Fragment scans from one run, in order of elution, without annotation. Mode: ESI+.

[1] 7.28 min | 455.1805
strong (>30%): 378.096 420.143 72.081
medium (5-30%): 291.064 366.096 323.090 70.066
weak (<5%): 379.100 86.097 213.123 437.167 116.071 421.146 84.081 349.070 177.054

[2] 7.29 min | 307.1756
strong (>30%): 70.066 112.087
medium (5-30%): 307.176

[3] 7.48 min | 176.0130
strong (>30%): 125.002
medium (5-30%): 176.013 158.003 106.992 97.008 166.029 148.018
weak (<5%): 130.065 146.961 128.951 153.956 145.028 84.081 158.060 78.998 148.096 130.008 88.022

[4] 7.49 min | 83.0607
strong (>30%): 56.050 83.061 55.055
medium (5-30%): 80.035 71.030 59.050
weak (<5%): 70.066 57.034 74.097 55.019 64.979 59.912 55.907

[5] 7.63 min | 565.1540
strong (>30%): 379.080 409.091 391.080 349.070 433.091 325.070 427.101 337.069 295.059 511.124
medium (5-30%): 481.114 361.070 445.089 493.111 421.091 225.076 307.058 403.080 415.080 70.066 355.079 373.069 463.103 363.085 457.098 475.102 130.050 126.055 168.066 86.097 367.081
weak (<5%): 439.104 451.101 72.081 147.076 116.071

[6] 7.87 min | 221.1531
strong (>30%): 161.132 175.148 159.116 119.086 221.152 203.143 57.071 107.086 133.101 121.101
medium (5-30%): 193.159 69.071 161.059 95.086 111.080 165.091 109.101 161.096 81.070 93.070 137.096 121.065 174.985 185.132 179.107 153.091 73.065 123.081 198.001 109.065 115.076 97.065 178.123 67.055 203.179 83.086

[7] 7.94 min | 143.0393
strong (>30%): 120.024
medium (5-30%): 97.008 88.024
weak (<5%): 79.018 125.023 98.060 102.013 78.998 97.101 97.065 100.113 97.029 83.086 55.056 125.096 125.060

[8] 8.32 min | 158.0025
strong (>30%): 125.002
medium (5-30%): 106.992 97.008 74.061 141.000 95.049
weak (<5%): 112.076 53.039 87.100 86.097 146.961 95.086 148.018 85.065 97.065 112.112 153.956 57.071 78.997 102.091 105.045 128.951 158.003 115.964 129.110 116.070 55.935 70.066 69.070 143.013 133.974 140.070 135.945 72.081 130.065 135.970

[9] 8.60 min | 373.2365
strong (>30%): 355.226 337.215 373.234 81.070 319.205 159.117
medium (5-30%): 93.070 161.132 199.148 145.101 105.070 107.086 173.132 133.101 95.086 157.101 147.117 121.101 309.219 201.163 109.101 119.086 286.192 185.133 70.066 197.133 209.133 131.085 295.205 325.216 253.194 277.194 153.091 95.049 86.097 171.065

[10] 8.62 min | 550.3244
strong (>30%): 147.047 95.016 145.068
medium (5-30%): 191.073 165.058 189.094 121.032
weak (<5%): 113.027 77.006 235.099 89.060 117.091 73.065 86.097 118.032 70.066 103.021 84.081 116.071

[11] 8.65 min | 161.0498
strong (>30%): 138.034 161.049
medium (5-30%): 119.086
weak (<5%): 105.070 133.101 117.070 91.055 72.082 120.024 133.065 114.092 62.061 118.065 137.987

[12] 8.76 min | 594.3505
strong (>30%): 147.047 95.016 145.068
medium (5-30%): 191.073 165.058 189.094 121.032 301.107 113.026 89.060
weak (<5%): 235.100 77.006 118.032 117.091 73.065 70.066 87.044 116.071 133.086 86.097 73.029

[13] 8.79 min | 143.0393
strong (>30%): 120.024
medium (5-30%): 88.023 97.008 79.018
weak (<5%): 97.029 98.060 100.112 125.023 102.013 97.102 78.997 97.065 55.055 83.086 102.091 56.965 121.027 83.049

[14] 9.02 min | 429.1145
strong (>30%): 367.115 360.143
medium (5-30%): 70.066 411.234 86.097 72.081 412.284 383.109 411.288 343.117 393.278 357.260 411.105 116.071 375.267
weak (<5%): 137.060 412.174 109.065 86.060 283.097 99.081 113.059 120.081 109.101 245.795 157.134 151.074 379.714 85.065 123.080 90.093 56.050

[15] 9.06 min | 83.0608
strong (>30%): 56.050 83.061 55.055
weak (<5%): 59.050 74.097

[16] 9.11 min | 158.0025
strong (>30%): 125.003
medium (5-30%): 97.008 106.992 95.049 141.000 148.018
weak (<5%): 112.076 53.039 95.086 112.112 146.961 97.065 105.045 117.034 130.065 128.950 133.975 102.091 116.071 78.997 158.003 115.964 55.935 70.066 139.075 113.060 69.071 130.008 89.039 117.960 153.956 72.081 98.060 120.024 111.081 140.070

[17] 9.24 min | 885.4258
strong (>30%): 443.217 425.206
medium (5-30%): 72.080 426.191 354.133 355.117
weak (<5%): 251.175 444.222 234.148 193.048 465.201

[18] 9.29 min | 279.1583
strong (>30%): 149.023 120.081
medium (5-30%): 205.133 57.071 233.128
weak (<5%): 132.102 86.097 148.039 167.034 95.086 149.070 81.070 177.065 98.097 150.026 93.070

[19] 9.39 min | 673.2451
strong (>30%): 205.047 673.245
medium (5-30%): 399.141 413.155 279.083 492.156 249.073
weak (<5%): 183.112 89.060 266.074 493.158 137.059 72.081 142.005 86.097 217.137 116.070 155.201 171.076 197.785 206.031 70.895 67.040

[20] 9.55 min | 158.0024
strong (>30%): 125.002
medium (5-30%): 97.008 106.992 141.000 95.049
weak (<5%): 53.039 148.018 112.076 95.086 112.112 146.961 116.071 97.065 102.091 105.045 115.964 133.974 153.955 113.060 69.070 78.997 55.935 130.065 70.066 128.951 120.023 139.075 117.960 158.003 139.112 130.008 135.970 140.070 143.013 81.070

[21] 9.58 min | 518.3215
strong (>30%): 74.097
medium (5-30%): 267.170 250.143 72.081
weak (<5%): 445.233 137.059 126.022

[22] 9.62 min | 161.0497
strong (>30%): 138.034 161.049
medium (5-30%): 105.070
weak (<5%): 133.065 117.070 118.065 133.100 119.085 120.023 137.986 137.967 72.081 114.091 91.054

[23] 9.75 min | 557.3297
strong (>30%): 341.247 323.236
medium (5-30%): 305.226 437.279 213.164 254.202 359.259
weak (<5%): 281.225 159.117 342.247 539.283 85.029 215.143 107.086 495.293 455.290 395.240 147.116 241.158 247.168 259.168 173.132 95.085 467.290 231.137 229.157 221.153 271.168 86.096 133.100 145.049 233.153 199.147 121.101 97.028 70.065

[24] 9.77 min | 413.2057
strong (>30%): 147.044 267.170 218.055
medium (5-30%): 250.143 383.109 72.081 70.066
weak (<5%): 201.052 137.059 187.036 115.087 219.060 395.239 159.041 218.116 235.145 268.174 377.278 148.047 119.049 395.111 293.149 89.107 250.045 351.251 395.293 236.065 340.234

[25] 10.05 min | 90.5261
strong (>30%): 72.081
medium (5-30%): 65.039 72.045 55.055 73.065 56.965 51.043

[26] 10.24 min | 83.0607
strong (>30%): 56.050 83.061
medium (5-30%): 55.055 59.050
weak (<5%): 57.063

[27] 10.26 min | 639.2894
strong (>30%): 72.081 250.143 267.170 355.117 461.228 603.269 443.217
medium (5-30%): 313.106 444.201 426.190 137.059 425.206 354.133 179.070
weak (<5%): 89.108 281.080 249.160 621.277 337.106 415.221 331.116 271.096 251.147 408.180 373.128 295.096 283.095 356.118 290.139 327.123

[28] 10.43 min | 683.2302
strong (>30%): 205.047 683.230
medium (5-30%): 456.139 230.054 299.138 245.078
weak (<5%): 457.147 455.126 459.158 231.062 653.219 443.131 427.133 232.071 182.133 441.117 303.083 584.641 183.195 679.110 86.097 125.007 147.046 58.930

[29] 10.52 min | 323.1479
strong (>30%): 277.143 323.151 93.070 147.117 167.070 185.132 95.086 175.111 109.101 81.070 305.224 137.132 259.132
medium (5-30%): 111.080 121.101 95.049 183.065 123.117 107.086 119.086 133.101 231.138 213.127 69.070 295.238 230.129 109.065 203.142 139.076 159.116 137.096 165.127 139.988 215.106 203.106 139.039

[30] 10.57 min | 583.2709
strong (>30%): 450.267
medium (5-30%): 325.252 126.022 283.241 201.163
weak (<5%): 307.242 137.060 50.030 468.272 288.126 451.268 175.148 583.270 274.109 450.200 161.132 50.028 300.126 368.192 215.179

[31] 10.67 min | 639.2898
strong (>30%): 250.143 267.170 72.081 327.122
medium (5-30%): 137.059 285.112 345.132 355.117 89.108 219.065 444.202 179.070
weak (<5%): 485.228 337.105 461.226 309.112 443.217 268.174 203.070 251.147 313.106 328.125 295.095

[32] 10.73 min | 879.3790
strong (>30%): 177.054 323.091 439.186
medium (5-30%): 411.191 145.028 422.159 248.128 291.064
weak (<5%): 643.262 72.081 298.107 201.055 394.165 265.154 341.112 613.251 256.059

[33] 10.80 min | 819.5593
strong (>30%): 353.247 371.257 341.247 335.236
medium (5-30%): 389.267 323.236 159.117 317.225 211.148 325.251
weak (<5%): 145.101 343.263 157.101 95.086 359.256 247.169 161.132 281.226 372.260 72.081 135.116 354.250 259.169 121.101 250.144 305.226 261.184 193.122 225.163 199.148 241.159 253.158 185.132 173.132 271.204 213.163

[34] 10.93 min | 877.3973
strong (>30%): 877.398 611.235 641.246
medium (5-30%): 289.152
weak (<5%): 205.047 259.142 439.138 474.177 67.916 504.186 67.912 611.338 177.055 355.228 532.241 612.238 611.134 173.131 323.242 185.967 76.040

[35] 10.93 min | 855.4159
strong (>30%): 267.170 237.159 250.143 353.101 137.060 220.133
medium (5-30%): 72.081 325.107 431.239 217.049 89.108 447.213 335.091 441.202 465.201 424.174 435.190 307.097
weak (<5%): 445.254 447.270 483.209 453.198 305.150 619.260 288.122 287.139 267.199 589.253 293.081 179.070 433.256 107.050 667.805 432.242 149.059 780.856

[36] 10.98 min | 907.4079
strong (>30%): 907.409 641.246
medium (5-30%): 289.152
weak (<5%): 504.186 642.249 613.250 599.235 562.250 548.236 756.335 755.325 490.169 205.047

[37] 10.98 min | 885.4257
strong (>30%): 267.170 250.143 137.059 353.101
medium (5-30%): 72.081 325.106 217.049 465.201 335.091 424.174 441.200 89.108
weak (<5%): 483.212 307.096 179.070 305.149 619.264 288.123 293.080 287.139 268.173 423.188

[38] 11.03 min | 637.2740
strong (>30%): 371.112
medium (5-30%): 311.091 115.087 137.060 442.186 72.081 459.212 250.144 440.144 293.150
weak (<5%): 291.084 353.101 310.082 179.070 177.054 98.060 372.116 325.106 328.094 441.202 267.170 121.065 489.163 424.174 203.070

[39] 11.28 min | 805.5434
strong (>30%): 339.231 357.242 375.252
medium (5-30%): 321.220 341.246 329.247 311.238 297.221 257.152 293.226
weak (<5%): 239.143 303.210 95.086 211.148 359.258 279.211 161.132 159.117 147.117 269.189 327.230 189.128 340.235 342.251 295.206 205.046 107.086 181.122 271.170 297.190 157.101 119.086 86.097 168.919 393.938 166.147

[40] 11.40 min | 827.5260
strong (>30%): 433.255
medium (5-30%): 417.262 371.255 415.245
weak (<5%): 434.259 418.265 137.060

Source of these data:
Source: Mus musculus
Sample: treatment: high-fat diet
Dataset: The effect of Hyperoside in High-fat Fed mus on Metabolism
